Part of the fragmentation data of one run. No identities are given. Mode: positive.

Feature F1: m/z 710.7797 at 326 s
119.0502; 41
142.8564; 42
199.1666; 100
265.1292; 35
345.1681; 46
353.1058; 40
370.9821; 47
380.2178; 38
513.3427; 39
547.8419; 37
585.9746; 37
601.4747; 37
623.3120; 37
644.8665; 41
686.3767; 48
690.6319; 46
707.3553; 37
707.9358; 65
708.3994; 51
708.4207; 35
708.8750; 42
708.9169; 38

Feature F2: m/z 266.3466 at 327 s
123.0364; 25
146.1691; 57
172.9928; 75
183.0967; 59
187.9124; 65
205.1242; 35
225.0291; 75
226.0241; 100
234.8771; 16
235.0906; 78
239.1750; 96
264.1547; 63

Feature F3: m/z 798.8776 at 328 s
199.1664; 47
223.1674; 55
230.0836; 46
397.1476; 51
435.3339; 47
456.2545; 48
465.0262; 43
629.3370; 45
645.8719; 52
678.5790; 53
699.4495; 45
723.1115; 53
732.9041; 64
734.8176; 72
740.0914; 56
743.3429; 56
745.9981; 44
755.9275; 51
781.4177; 51
794.4274; 48
796.0545; 45
796.4719; 100

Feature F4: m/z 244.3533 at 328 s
105.0690; 48
107.9623; 42
108.0409; 6
112.1537; 68
113.8797; 10
128.9501; 42
135.0003; 64
139.0694; 44
143.0156; 49
148.8126; 39
169.0118; 53
183.1344; 69
183.1748; 45
199.1019; 30
209.1534; 31
222.1460; 50
225.1857; 53
227.1991; 100
242.1630; 56
242.2807; 36

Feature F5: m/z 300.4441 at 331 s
101.9457; 6
133.1092; 4
182.8763; 6
211.2048; 6
219.1906; 8
221.0386; 7
234.1827; 6
238.2469; 5
239.1631; 5
241.2385; 6
252.2757; 11
252.9892; 9
253.2678; 6
263.1665; 11
264.2680; 9
272.2625; 8
275.2584; 7
282.2770; 100
282.6861; 2
283.2846; 13
284.2856; 8
284.9589; 4

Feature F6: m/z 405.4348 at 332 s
85.9935; 81
106.0463; 20
177.0521; 74
187.1144; 72
243.9689; 61
262.2441; 67
285.0865; 100
305.1036; 63
310.8302; 30
313.1674; 78
322.1359; 31
329.1989; 72
337.0944; 91
339.0847; 54
340.0857; 72
347.3195; 48
347.9799; 83
362.1216; 63
380.1987; 63
383.1414; 15
385.2202; 52
403.2019; 57

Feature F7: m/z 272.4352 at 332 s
131.9524; 56
135.0098; 37
140.1111; 100
155.1065; 78
196.9295; 44
202.9644; 66
238.9139; 43
247.8317; 90
254.2853; 65

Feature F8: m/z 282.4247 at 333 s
103.9768; 64
117.0872; 54
128.1044; 57
175.0219; 43
179.1419; 64
194.9213; 66
198.1263; 47
207.0755; 54
221.0386; 40
221.1007; 11
223.1975; 16
249.2181; 56
252.2607; 100
264.2683; 43

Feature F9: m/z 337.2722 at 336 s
121.0385; 74
130.9987; 59
132.9806; 52
135.0052; 74
154.0872; 59
184.9487; 75
188.0955; 75
193.1917; 75
225.8570; 100
234.9354; 43
237.0231; 66
237.8202; 70
244.9893; 80
249.7996; 69
265.8102; 90
269.1752; 80
270.0018; 56
272.2034; 49
274.7074; 52
279.8096; 56
293.1419; 92
335.2134; 69

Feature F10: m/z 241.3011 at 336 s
114.9227; 75
157.0928; 100
169.9294; 67
171.0254; 56
185.0705; 73
190.1066; 93
199.0629; 65
205.0818; 60
234.0974; 38
239.1507; 80

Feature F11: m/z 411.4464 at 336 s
99.0455; 72
102.9466; 64
135.9431; 48
145.1247; 67
201.1458; 62
223.9472; 42
224.9548; 41
237.1058; 45
241.8755; 43
258.0431; 65
284.7641; 62
311.1248; 100
323.2260; 41
368.1594; 58
369.0905; 57
374.1856; 52
390.1919; 57
395.1521; 42
397.1680; 71
397.2632; 71
409.0770; 59
409.1964; 48

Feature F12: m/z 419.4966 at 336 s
109.1005; 48
129.9713; 53
130.9645; 36
178.0649; 43
209.9650; 100
211.9428; 28
232.9724; 34
255.2317; 21
305.1070; 38
305.1696; 31
357.1971; 41
361.2209; 22
364.1463; 60
375.1678; 42
379.1092; 40
380.1172; 23
382.1527; 40
382.8298; 41
401.2589; 31
417.2224; 35
417.3078; 51
417.3647; 40

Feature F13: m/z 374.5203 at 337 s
82.1172; 36
140.0662; 19
254.2470; 26
255.2281; 100
255.2593; 48
255.2951; 50
256.2328; 41
265.2492; 31
267.7536; 30
281.2387; 37
307.8238; 29
315.1210; 34
329.7260; 44
335.6781; 26
337.1379; 46
348.0650; 36
370.2123; 32
370.7983; 24
372.2711; 32
372.3432; 24

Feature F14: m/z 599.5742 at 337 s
142.9375; 30
241.1514; 29
243.1241; 24
263.1243; 24
286.1187; 30
299.2957; 38
311.1230; 100
312.1258; 36
328.1021; 29
371.1930; 26
392.0688; 30
393.2754; 22
426.2445; 22
481.2347; 23
492.9992; 34
539.1489; 23
556.3792; 24
579.3322; 25
589.8102; 26
596.3569; 26
596.5901; 40
597.3405; 26

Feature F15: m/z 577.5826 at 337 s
101.1216; 16
142.9372; 13
146.8845; 14
236.7504; 12
251.0936; 15
263.1372; 14
300.1673; 13
310.2794; 12
311.1240; 100
312.1298; 13
313.1214; 15
372.2442; 19
375.2639; 24
384.0843; 20
445.7332; 13
453.1744; 15
540.1705; 13
542.3972; 14
561.3748; 18
574.2619; 13
574.3430; 14
575.3639; 15

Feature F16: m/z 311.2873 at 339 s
100.0740; 16
113.0566; 17
141.0879; 14
142.9380; 100
143.1040; 13
144.9307; 32
155.1065; 15
167.0365; 16
186.0707; 16
203.0694; 13
204.1227; 14
231.1235; 12
250.1804; 12
256.1230; 13
257.1905; 14
268.1187; 15
283.0610; 16
286.8835; 14
291.9951; 16
293.2080; 16
303.9647; 12
309.1276; 14

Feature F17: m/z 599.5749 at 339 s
133.0840; 32
135.0006; 25
259.2881; 21
289.1325; 20
295.1863; 25
311.1265; 100
311.1601; 19
337.2717; 23
350.0766; 25
374.0088; 24
418.1295; 20
423.1367; 20
428.2273; 21
449.8643; 23
488.9879; 21
501.0916; 19
503.2095; 24
563.3619; 22
571.3004; 23
597.2859; 19
597.3200; 39
597.3638; 37

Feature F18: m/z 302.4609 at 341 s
106.0913; 32
149.1334; 32
166.9926; 30
167.1058; 25
266.2774; 32
280.1458; 37
283.1244; 28
284.2908; 100
286.9843; 18
300.3259; 34

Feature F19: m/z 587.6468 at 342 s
157.0827; 55
235.8694; 49
245.1356; 55
255.1965; 44
300.3535; 47
311.1317; 47
311.2511; 44
320.2599; 61
353.1283; 48
381.2467; 42
414.2038; 55
415.2290; 47
526.9567; 48
549.9771; 60
551.3172; 100
552.3362; 47
555.3049; 48
560.2345; 45
563.5361; 55
567.3593; 44
581.8253; 79
585.0696; 58

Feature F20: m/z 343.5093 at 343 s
102.0843; 13
111.0020; 16
168.8310; 12
229.1281; 15
240.2843; 15
245.0671; 14
246.1429; 16
250.9928; 12
255.2281; 61
256.2243; 12
258.9932; 16
282.2784; 100
283.0809; 15
283.2416; 15
284.2840; 16
291.7977; 17
315.1563; 18
326.3099; 21
327.1549; 16
327.3073; 30
335.1425; 16
341.2718; 14

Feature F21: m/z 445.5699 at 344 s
126.0229; 69
164.1277; 73
199.1655; 86
208.0214; 100
225.1487; 92
233.9999; 76
239.1229; 76
243.8817; 86
258.2828; 59
264.9641; 78
286.1726; 98
305.1777; 69
321.1187; 69
355.1841; 88
364.1500; 61
393.2754; 76
402.2438; 84
403.2941; 88
415.2331; 98
419.3221; 65
421.1536; 86
423.2109; 92

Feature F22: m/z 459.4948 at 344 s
129.0202; 52
156.9429; 45
199.1664; 100
200.1640; 45
213.1289; 52
222.9772; 63
227.8976; 45
234.2341; 56
261.1299; 67
306.2754; 51
327.1653; 57
327.9180; 42
333.1743; 44
343.2555; 51
345.1751; 53
349.1904; 45
413.3939; 53
425.2259; 45
440.1338; 45
456.7858; 63
457.1474; 47
457.2987; 86

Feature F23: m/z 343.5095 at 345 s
98.9840; 31
118.0882; 31
146.9857; 44
155.1062; 45
181.0749; 34
194.8238; 44
205.9143; 34
217.1594; 26
220.9170; 31
221.9414; 31
240.2254; 39
244.8146; 36
253.9835; 28
255.2295; 83
256.1221; 31
256.2352; 30
276.1434; 44
282.2750; 100
294.2634; 35
326.3017; 37
328.4082; 40
341.1831; 30

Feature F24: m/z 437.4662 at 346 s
121.0976; 45
155.1138; 67
173.1396; 83
177.1103; 70
199.1695; 49
200.1705; 55
232.1409; 46
254.1329; 59
291.1455; 62
303.2399; 46
317.1461; 72
374.9788; 43
377.1454; 57
382.2382; 55
392.7114; 49
394.2507; 57
402.2240; 54
411.0351; 51
412.6908; 100
434.2930; 58
435.2704; 96
435.7497; 58

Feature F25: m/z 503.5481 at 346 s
130.1233; 55
199.1751; 71
227.2076; 57
301.1299; 52
309.2219; 51
319.1500; 54
363.1582; 78
367.0453; 51
375.2486; 57
393.2044; 51
437.1672; 77
442.3455; 57
449.9484; 55
451.5156; 70
461.4123; 67
485.3248; 51
487.1940; 62
487.2335; 54
491.5782; 100
494.7951; 65
501.2738; 87
501.3152; 91

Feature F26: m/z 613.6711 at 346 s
133.0793; 72
199.1723; 85
264.8929; 74
266.1379; 60
281.2092; 62
283.0780; 57
313.2623; 72
319.9431; 66
329.8381; 100
331.2562; 69
342.1582; 55
356.6744; 63
408.8837; 65
461.2798; 55
503.2761; 60
507.0059; 94
518.9393; 60
547.2741; 58
561.1299; 86
593.2900; 66
598.3801; 57
611.2548; 58

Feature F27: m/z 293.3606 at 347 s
104.9102; 35
110.1005; 22
140.1088; 37
142.0918; 24
149.0898; 31
151.1112; 40
160.1317; 100
217.1071; 27
219.1113; 31
226.9500; 35
235.0423; 27
251.0656; 29
273.2420; 27
275.1926; 35
276.9647; 4
291.1899; 15

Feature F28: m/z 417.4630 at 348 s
119.0882; 79
127.1469; 57
133.0633; 66
135.0076; 74
149.1117; 72
173.0952; 79
199.1725; 77
200.1679; 85
221.9153; 61
242.9755; 100
254.9268; 90
268.9633; 56
307.1473; 57
332.9536; 77
336.2184; 61
355.1208; 61
373.2281; 71
375.1758; 87
379.1947; 61
393.1299; 56
415.2456; 64
415.7325; 97

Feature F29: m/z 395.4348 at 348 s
172.1019; 60
199.1732; 86
241.8726; 37
245.0487; 48
259.0864; 63
275.1101; 100
289.9316; 62
310.8514; 78
311.1567; 59
312.1367; 54
315.1285; 44
321.7291; 76
325.1430; 63
327.2381; 44
334.9389; 46
337.1274; 57
337.2553; 56
354.9445; 68
356.7274; 59
379.2180; 59
393.2087; 94
393.2605; 92

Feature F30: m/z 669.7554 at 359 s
147.0026; 29
227.1944; 67
227.2287; 44
227.2707; 34
289.1764; 28
349.6895; 32
401.1514; 33
556.2670; 30
564.3257; 30
613.9589; 28
623.0269; 33
636.3642; 100
636.8820; 41
637.3632; 30
638.3150; 32
651.4678; 29
652.0418; 29
666.3652; 33
667.0233; 29
667.0661; 29
667.3782; 70
667.8632; 29

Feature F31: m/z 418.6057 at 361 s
182.0485; 56
237.1763; 57
275.1561; 56
277.7400; 52
295.1657; 67
312.3214; 100
339.1983; 94
344.3667; 48
351.0862; 87
357.1520; 82
373.0204; 76
376.1822; 57
380.0785; 57
381.1382; 87
394.1245; 52
396.1813; 65
399.1533; 63
400.8167; 78
403.1785; 65
413.7507; 56
415.2618; 56
416.3329; 70

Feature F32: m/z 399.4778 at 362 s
133.0954; 100
163.0945; 39
251.1253; 39
274.1733; 35
285.8833; 40
289.0376; 59
296.2943; 82
297.1517; 66
297.3060; 37
310.0132; 41
314.1540; 60
332.9097; 35
335.2118; 60
338.2533; 43
345.0833; 48
347.6570; 61
355.2179; 51
357.1548; 39
358.1529; 41
397.0173; 41
397.2393; 47
397.2829; 49

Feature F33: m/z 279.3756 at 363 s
95.0859; 79
109.1005; 78
124.1227; 72
135.0769; 60
202.8596; 50
223.1737; 98
248.9010; 52
261.2590; 100

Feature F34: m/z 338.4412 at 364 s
194.2081; 75
237.1427; 100
276.9182; 72
277.1368; 62
286.9341; 66
295.2171; 70
318.7345; 87
319.1289; 98
319.2818; 68
320.2496; 66

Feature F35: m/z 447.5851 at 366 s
133.0312; 30
150.0656; 32
166.1248; 34
167.9610; 45
185.0706; 59
187.1444; 35
215.1647; 37
234.0702; 38
269.1721; 30
279.1911; 27
281.9507; 34
297.9345; 33
333.1460; 35
339.9648; 22
381.2238; 38
389.3594; 35
403.0149; 48
408.1200; 40
409.1537; 38
422.6949; 59
427.3179; 33
445.3107; 100

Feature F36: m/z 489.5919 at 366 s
111.0818; 49
153.0935; 43
182.9841; 65
187.1471; 62
223.1411; 52
228.1385; 43
235.0911; 68
288.9194; 48
299.2238; 52
328.1385; 65
365.7431; 63
367.2859; 49
369.1606; 47
378.9467; 51
428.9442; 44
430.0902; 64
442.1885; 100
454.6842; 58
457.2845; 56
487.2164; 52
487.2765; 49
487.7567; 82

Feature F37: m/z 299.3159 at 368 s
103.0736; 72
112.1031; 90
113.0933; 54
136.9166; 81
149.0554; 63
153.0660; 70
156.9852; 84
162.0160; 79
185.0511; 65
194.0829; 100
214.9220; 65
224.9693; 95
226.8864; 56
229.0314; 91
239.2272; 61
241.0059; 77
256.3131; 75
257.2409; 72
260.0602; 77
281.2254; 67
284.3070; 60
285.1397; 67

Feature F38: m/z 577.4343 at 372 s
124.0806; 62
134.9197; 44
136.9612; 44
149.0193; 100
307.1539; 49
310.2132; 50
317.1414; 51
342.0702; 40
383.1572; 52
386.0995; 48
399.1841; 87
408.2245; 47
431.2881; 50
437.1926; 67
458.1317; 44
511.1996; 44
515.1437; 43
540.8095; 43
541.3047; 57
545.2888; 62
574.1699; 52
575.3989; 47

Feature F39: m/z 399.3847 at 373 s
84.1035; 10
135.1162; 12
142.9375; 18
146.8871; 8
161.0933; 9
169.0795; 9
181.0834; 10
186.0789; 12
225.0266; 10
239.2309; 10
255.1683; 10
261.0695; 8
269.1427; 9
283.2623; 100
284.2843; 10
317.2017; 11
320.0748; 9
335.1793; 8
344.0309; 8
371.1015; 11
376.8310; 11
397.3507; 8

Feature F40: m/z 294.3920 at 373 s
95.0491; 17
135.1139; 19
159.0291; 11
160.1340; 100
161.1341; 18
162.1355; 18
179.1473; 29
207.1673; 8
209.1568; 18
235.1704; 12
237.0998; 13
254.9967; 17
259.2049; 25
275.2124; 18
277.2126; 22
278.2344; 25

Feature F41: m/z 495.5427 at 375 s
104.9938; 49
122.0939; 44
133.0840; 38
193.1670; 39
227.1988; 41
270.9739; 42
293.1149; 37
311.2304; 42
313.1958; 47
331.7311; 44
365.1313; 59
369.1913; 36
411.1808; 36
411.2211; 34
418.2679; 37
420.1950; 42
436.1947; 47
441.3045; 40
453.4038; 43
459.2566; 42
459.7601; 40
493.3062; 100

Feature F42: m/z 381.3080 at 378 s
107.9644; 45
129.0450; 28
157.1025; 53
184.9592; 46
227.9547; 41
256.9348; 89
277.9086; 52
281.2089; 48
315.0077; 56
315.1348; 58
328.0730; 100
339.1794; 62
379.2468; 76

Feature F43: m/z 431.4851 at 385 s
137.0962; 12
149.1504; 14
177.1107; 12
183.1750; 12
192.0815; 12
202.1714; 14
227.1961; 38
227.2195; 13
228.2088; 23
267.0703; 12
279.7296; 12
309.2756; 66
310.2837; 48
311.2788; 20
311.3178; 13
380.1480; 13
390.1957; 12
403.1423; 12
428.3697; 77
429.2500; 33
429.3733; 100
429.7420; 28

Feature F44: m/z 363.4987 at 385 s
172.1200; 83
195.1243; 80
204.0827; 100
225.8629; 58
227.1926; 61
239.0152; 88
243.0962; 56
257.2414; 44
267.2329; 83
304.2108; 58
305.2285; 56
345.2384; 44
361.2284; 59
361.2964; 68

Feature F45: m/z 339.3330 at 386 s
94.0488; 17
123.0940; 9
142.9381; 100
144.9378; 53
184.8838; 50
191.8941; 50
201.9113; 23
225.0713; 45
230.2048; 55
269.0088; 67
281.1660; 58
288.7874; 49
301.0783; 99
301.1381; 91
339.3302; 67

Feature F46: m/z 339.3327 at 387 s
121.0997; 89
142.9396; 82
143.1776; 36
181.0831; 100
200.2266; 56
223.1883; 82
240.9972; 78
251.2323; 87
279.1573; 69
301.1412; 89
303.2431; 67
311.9147; 91
324.3249; 31
337.1049; 78

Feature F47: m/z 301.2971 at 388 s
139.1164; 89
216.9074; 43
242.1570; 54
245.0420; 30
261.1751; 57
265.2459; 82
267.8446; 64
285.1702; 100
299.1097; 68
299.2302; 86

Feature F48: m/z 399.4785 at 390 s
105.0670; 76
122.0915; 59
140.0167; 56
142.0560; 54
157.0802; 66
173.1395; 63
243.1209; 63
245.1075; 66
254.2469; 100
292.9135; 75
299.1580; 64
308.9978; 41
341.0180; 63
344.2777; 53
363.2429; 54
370.7215; 86
379.3104; 59
397.2351; 75
397.2946; 56
397.7270; 91
397.7706; 61

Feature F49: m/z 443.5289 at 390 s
123.1137; 18
185.1326; 14
202.9592; 15
207.0925; 9
211.1410; 16
242.9813; 13
244.9735; 11
285.0829; 17
291.1996; 17
301.2057; 16
311.2159; 10
318.9507; 14
333.0984; 19
334.1086; 11
347.2302; 10
363.3076; 16
388.1269; 11
418.1940; 10
424.4716; 13
441.2617; 100
441.3581; 13
441.7622; 41

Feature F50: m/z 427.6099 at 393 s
141.0877; 15
155.0791; 19
162.9877; 21
169.0844; 15
230.8208; 18
243.1520; 20
244.9518; 18
264.7082; 18
281.2091; 20
299.1545; 23
304.8635; 20
310.2899; 21
324.3229; 100
325.3274; 46
325.3575; 20
350.9069; 18
367.2015; 20
371.1661; 47
382.3119; 20
390.1877; 15
415.2330; 15
425.3206; 19

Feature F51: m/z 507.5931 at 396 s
151.8036; 41
155.0644; 100
171.9739; 41
181.8660; 37
211.0863; 37
221.1896; 37
227.1237; 43
232.0713; 45
259.1215; 44
271.1474; 46
277.1732; 37
304.9924; 41
309.0996; 49
323.2225; 49
330.2070; 38
356.1562; 40
394.3043; 45
411.2774; 40
429.3150; 49
445.4480; 44
466.4011; 61
475.3474; 41

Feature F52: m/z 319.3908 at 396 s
164.8807; 48
263.1794; 36
275.9158; 70
317.3008; 100

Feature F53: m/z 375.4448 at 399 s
139.1118; 66
199.1470; 51
205.1187; 57
229.1461; 63
229.2395; 18
241.9094; 58
277.2624; 54
282.1943; 8
286.8765; 100
304.9678; 26
315.0362; 45
315.2411; 43
337.3243; 54
340.9961; 9

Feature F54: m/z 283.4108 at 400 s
139.1071; 75
181.1555; 85
243.1304; 45
267.1874; 100
267.2590; 66
268.1445; 79
281.1325; 70

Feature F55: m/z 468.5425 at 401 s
109.1007; 100
182.9734; 69
191.1783; 71
194.9883; 95
221.1276; 61
301.1028; 76
307.0708; 71
314.9944; 71
319.2215; 56
325.2292; 68
333.2406; 66
376.9741; 59
380.8512; 76
407.1721; 81
423.2558; 81
424.1855; 73
427.2976; 58
429.2742; 80
457.8041; 81
465.7935; 97
466.2984; 80
466.3262; 71

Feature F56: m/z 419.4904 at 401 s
132.1011; 80
266.8237; 76
273.3243; 93
293.1389; 53
293.2241; 91
293.3502; 53
297.0800; 49
298.9418; 80
299.8748; 58
300.7369; 89
314.9979; 96
317.1169; 87
320.1714; 98
377.1750; 78
377.9173; 58
379.0399; 100
409.3271; 84
413.7794; 91
416.3820; 82
417.2473; 64
417.3286; 84
417.3734; 69

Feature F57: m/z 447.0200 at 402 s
97.1008; 82
107.0817; 61
188.0984; 62
225.1640; 62
232.1291; 79
262.1832; 48
285.1675; 50
295.2310; 68
298.9521; 64
301.2789; 65
303.8713; 52
309.9891; 61
349.0204; 50
369.2755; 50
376.9741; 100
385.6581; 50
409.3230; 52
430.2807; 58
444.2985; 71
444.3488; 61
445.2636; 88
445.3772; 71

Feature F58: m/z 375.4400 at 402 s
127.8839; 90
129.8468; 100
153.0148; 73
165.9070; 71
187.1581; 79
188.7731; 79
193.0648; 69
195.1161; 98
197.0749; 65
209.1190; 46
249.7522; 62
282.9441; 63
306.9522; 67
308.9845; 83
333.1462; 85
373.2590; 56

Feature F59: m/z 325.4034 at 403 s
131.0830; 61
135.1185; 66
157.1552; 51
158.9262; 56
171.1374; 74
179.1926; 43
181.7963; 69
191.1781; 53
197.1027; 65
205.1873; 53
227.1957; 45
241.9499; 61
265.1386; 62
265.2527; 49
278.9118; 57
281.2028; 65
285.2747; 100
286.2793; 53
296.1751; 68
303.2955; 49
323.2190; 44
323.2476; 62

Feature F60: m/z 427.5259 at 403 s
123.0146; 83
161.0301; 47
267.2624; 70
280.9525; 59
281.2328; 48
294.9299; 47
311.2970; 38
321.2010; 45
321.9824; 100
324.3361; 62
325.3223; 68
328.7088; 47
359.0197; 38
365.9181; 53
379.1830; 70
387.2537; 38
411.3138; 71
424.7720; 45
424.8904; 47
425.2699; 88
425.3663; 38
425.7726; 52

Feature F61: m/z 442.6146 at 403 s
112.9539; 75
135.0029; 100
144.9834; 84
256.1035; 75
263.2343; 71
265.1749; 80
279.2409; 71
283.2719; 66
306.9102; 70
309.2841; 86
310.2692; 68
323.2870; 89
329.2026; 68
374.7518; 71
386.4201; 89
388.2960; 82
396.8946; 79
406.7222; 80
416.9910; 79
426.3435; 82
433.7751; 84
440.3518; 91

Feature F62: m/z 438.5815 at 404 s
133.0816; 57
191.1066; 70
248.1608; 60
259.1664; 85
295.9423; 83
315.1849; 80
322.9364; 63
325.1751; 48
325.2146; 72
341.2279; 32
348.9904; 60
353.0052; 68
374.1858; 77
378.2652; 70
379.0590; 70
391.3249; 72
397.2158; 48
398.1482; 32
402.2522; 100
418.2678; 42
420.2193; 48
436.3192; 53

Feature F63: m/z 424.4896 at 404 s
154.0921; 75
161.1311; 85
174.0336; 100
228.1534; 63
257.9633; 94
285.1168; 58
286.9542; 40
288.9294; 71
324.3181; 71
325.3258; 67
330.1780; 83
335.1864; 92
341.2021; 50
362.8944; 62
366.1692; 35
382.3978; 67
384.1313; 81
391.6634; 92
421.2804; 50
421.7339; 37
422.2284; 79
422.2979; 42

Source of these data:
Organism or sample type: Homo sapiens
MS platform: maXis
Method: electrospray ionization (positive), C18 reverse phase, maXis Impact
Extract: ethanol-water (1:1)
Clinical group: healthy
Material: skin swab
Dataset: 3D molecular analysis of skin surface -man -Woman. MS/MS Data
